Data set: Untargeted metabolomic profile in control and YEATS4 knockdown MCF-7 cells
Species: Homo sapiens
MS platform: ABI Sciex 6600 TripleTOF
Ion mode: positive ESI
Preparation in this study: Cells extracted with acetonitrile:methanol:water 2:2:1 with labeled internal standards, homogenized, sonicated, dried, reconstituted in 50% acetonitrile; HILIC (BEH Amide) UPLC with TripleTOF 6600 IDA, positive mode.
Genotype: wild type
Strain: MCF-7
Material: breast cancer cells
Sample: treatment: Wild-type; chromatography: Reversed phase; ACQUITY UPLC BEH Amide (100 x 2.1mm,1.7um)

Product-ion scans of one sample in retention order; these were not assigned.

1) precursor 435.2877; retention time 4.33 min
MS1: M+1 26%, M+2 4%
                MZ Relative intensity
-------------------------------------
          218.1473                999
          159.0696                 66
           85.0302                 81

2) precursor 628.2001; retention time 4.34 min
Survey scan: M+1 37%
                MZ Relative intensity
-------------------------------------
          628.2057                163
          546.1271                 47
          232.1627                 47
          218.1452                999
          159.0714                 70
           85.0315                 70

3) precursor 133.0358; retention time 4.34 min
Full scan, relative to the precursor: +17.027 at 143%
                MZ Relative intensity
-------------------------------------
           87.1019                523
           72.0056                609
           70.9943                201
           70.0784                318
           61.0122                756
           58.9961                346
           44.9806                999
           44.0495                658
           42.0442                160
           41.0388                332

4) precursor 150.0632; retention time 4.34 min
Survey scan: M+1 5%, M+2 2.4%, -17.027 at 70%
                MZ Relative intensity
-------------------------------------
           87.0272                 56
           74.0254                 58
           61.0133                999
           56.0513                633

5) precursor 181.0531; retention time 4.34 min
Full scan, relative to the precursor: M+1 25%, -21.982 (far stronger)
                MZ Relative intensity
-------------------------------------
           98.9789                999
           54.9864                 62

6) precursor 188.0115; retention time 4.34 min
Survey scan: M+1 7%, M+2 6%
                MZ Relative intensity
-------------------------------------
          146.0689                 66
          142.0678                 53
          118.0661                239
          115.0574                 53
           98.9789                999
           81.9981                159
           71.9531                 66
           56.9672                124
           54.9864                109

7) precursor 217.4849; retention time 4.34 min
                MZ Relative intensity
-------------------------------------
           85.0315                999

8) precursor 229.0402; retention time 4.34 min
                MZ Relative intensity
-------------------------------------
          142.0042                135
          118.9504                 80
          103.9273                257
           93.9986                155
           86.9629                 95
           85.0302                999
           81.9981                520
           79.9859                 80
           70.0643                 64
           56.9662                438

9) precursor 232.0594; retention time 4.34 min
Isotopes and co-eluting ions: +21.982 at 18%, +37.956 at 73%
                MZ Relative intensity
-------------------------------------
          139.0255                296
          126.0456                322
          112.0294                186
          111.0098                186
          104.0577                233
           85.0289                999
           83.0014                342
           61.0111                306
           60.0827                140
           56.0492                140

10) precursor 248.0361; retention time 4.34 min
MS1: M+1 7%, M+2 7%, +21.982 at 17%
                MZ Relative intensity
-------------------------------------
          188.0127                293
          142.0025                530
          118.9504                202
          103.9287                411
          102.9568                263
           98.9775                375
           93.9986                241
           86.9603                112
           81.9994                999
           56.9662                697

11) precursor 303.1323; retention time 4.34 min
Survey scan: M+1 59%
                MZ Relative intensity
-------------------------------------
          204.0379                666
          186.0293                666
          172.0341                999
          154.0790                666
          142.0025                666
          110.0804                666
           98.9775                666
           86.1001                999
           81.9994                666
           56.9662                999

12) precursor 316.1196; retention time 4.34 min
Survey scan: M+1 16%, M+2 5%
                MZ Relative intensity
-------------------------------------
          257.0445                 47
          214.9624                 47
          183.0036                776
          112.9954                 78
          104.1108                 62
           98.9775                999

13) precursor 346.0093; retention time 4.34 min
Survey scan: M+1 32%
                MZ Relative intensity
-------------------------------------
          270.9865                 91
          269.9742                 91
          244.9575                 91
          214.9644                999
          181.0582                 61
          174.0529                 61
          156.9726                 61
          115.1011                 61
           98.9803                210
           86.1014                 61

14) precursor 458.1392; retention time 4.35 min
                MZ Relative intensity
-------------------------------------
          417.0844                999
          397.9976                 75
          372.9660                 75
          346.0154                 75
          303.9901                112
          256.9724                 75
          240.9969                271
          232.9707                 75
          214.9686                 75
          104.1122                 75

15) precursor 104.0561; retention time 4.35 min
                MZ Relative intensity
-------------------------------------
           60.0837                999
           59.0749                 66
           58.0671                696
           45.0362                329
           44.0523                307

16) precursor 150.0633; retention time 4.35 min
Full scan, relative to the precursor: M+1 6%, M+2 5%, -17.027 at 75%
                MZ Relative intensity
-------------------------------------
           87.0284                 53
           74.0253                 53
           61.0132                999
           56.0512                772

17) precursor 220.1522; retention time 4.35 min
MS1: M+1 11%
                MZ Relative intensity
-------------------------------------
           87.0336                718
           86.0335                591
           85.0301                999
           74.0265                 59
           61.0121                465
           60.0826                132
           56.0512                305

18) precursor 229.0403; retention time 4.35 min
                MZ Relative intensity
-------------------------------------
          142.0057                210
          118.9487                107
          103.9258                205
           98.9592                 72
           93.9985                198
           85.0301                100
           81.9993                999
           79.9833                 68
           71.9542                 68
           56.9661                420

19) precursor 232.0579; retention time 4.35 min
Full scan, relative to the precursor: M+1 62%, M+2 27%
                MZ Relative intensity
-------------------------------------
          184.0524                286
          139.0270                666
          126.0454                479
          112.0278                328
          111.0038                363
          104.0547                274
           85.0301                963
           82.9987                999
           61.0132                339
           56.0491                360

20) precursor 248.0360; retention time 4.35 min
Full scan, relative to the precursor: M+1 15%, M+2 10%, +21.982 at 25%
                MZ Relative intensity
-------------------------------------
          188.0125                191
          142.0057                370
          118.9472                159
          112.0100                140
          103.9272                206
          102.9567                166
           98.9760                385
           93.9998                169
           81.9980                999
           56.9650                419

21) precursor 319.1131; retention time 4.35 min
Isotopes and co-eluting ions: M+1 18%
                MZ Relative intensity
-------------------------------------
          188.0125                999
          170.0562                 81
          142.0040                128
          119.9594                 63
          118.9487                 63
          112.0100                 63
          102.9538                200
           93.9985                 63
           82.0018                111
           56.9661                181

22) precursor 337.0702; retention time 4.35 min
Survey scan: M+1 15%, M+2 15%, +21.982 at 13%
                MZ Relative intensity
-------------------------------------
          206.0218                 98
          188.0125                999
          144.0174                 44
          142.0023                 85
          112.0085                 71
          109.9904                 43
          103.9258                 45
          102.9552                190
           81.9993                150
           56.9650                 97

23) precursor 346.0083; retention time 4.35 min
                MZ Relative intensity
-------------------------------------
          270.9746                 86
          269.9715                144
          232.9747                 86
          214.9601                999
          196.9438                115
          188.0087                299
          154.9401                144
          118.9502                 86
           98.9858                144
           81.9993                 86

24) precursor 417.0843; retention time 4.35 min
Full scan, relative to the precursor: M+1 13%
                MZ Relative intensity
-------------------------------------
          417.0896                999
          399.0800                 81
          357.1322                 81
          346.0020                 81
          304.0069                162
          286.0470                122
          214.9559                162
          132.1011                 41
          130.0529                 41
           82.9757                 41

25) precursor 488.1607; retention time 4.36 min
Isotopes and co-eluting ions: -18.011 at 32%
                MZ Relative intensity
-------------------------------------
          488.1622                999
          417.0982                102
          357.1110                102
          348.0623                204
          346.0072                255
          339.0626                204
          337.0677                153
          323.0842                102
          272.0306                102
          256.9789                102

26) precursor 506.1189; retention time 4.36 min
                MZ Relative intensity
-------------------------------------
          506.1228                999
          488.1684                 81
          386.1374                 32
          375.0720                 32
          365.0396                 32
          357.0420                 65
          299.7484                 32
          204.0196                 16
          172.0339                 16
           84.8876                 16

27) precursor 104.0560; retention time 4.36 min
                MZ Relative intensity
-------------------------------------
           60.0826                999
           59.0760                 60
           58.0671                718
           45.0362                303
           44.0513                336

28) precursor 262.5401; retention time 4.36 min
                MZ Relative intensity
-------------------------------------
          188.0106                112
          142.0023                 56
          104.1107                223
           82.0005                 56
           61.0143                 56
           60.0826                999
           59.0727                112
           58.0682                894
           45.0362                 56
           44.0523                 56

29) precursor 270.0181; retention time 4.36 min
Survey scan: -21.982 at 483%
                MZ Relative intensity
-------------------------------------
          188.0106                999
          144.0224                274
          142.0057                609
          118.9487                171
          112.0100                247
          109.9933                214
          104.1092                972
          102.9567                464
           81.9967                958
           56.9661                531

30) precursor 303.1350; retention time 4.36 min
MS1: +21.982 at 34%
                MZ Relative intensity
-------------------------------------
          188.0125                799
          142.0090                400
          118.9518                599
          112.9953                400
          112.0070                400
          104.0562                599
           98.9774                400
           86.1013                400
           81.9967                999
           56.9661                400
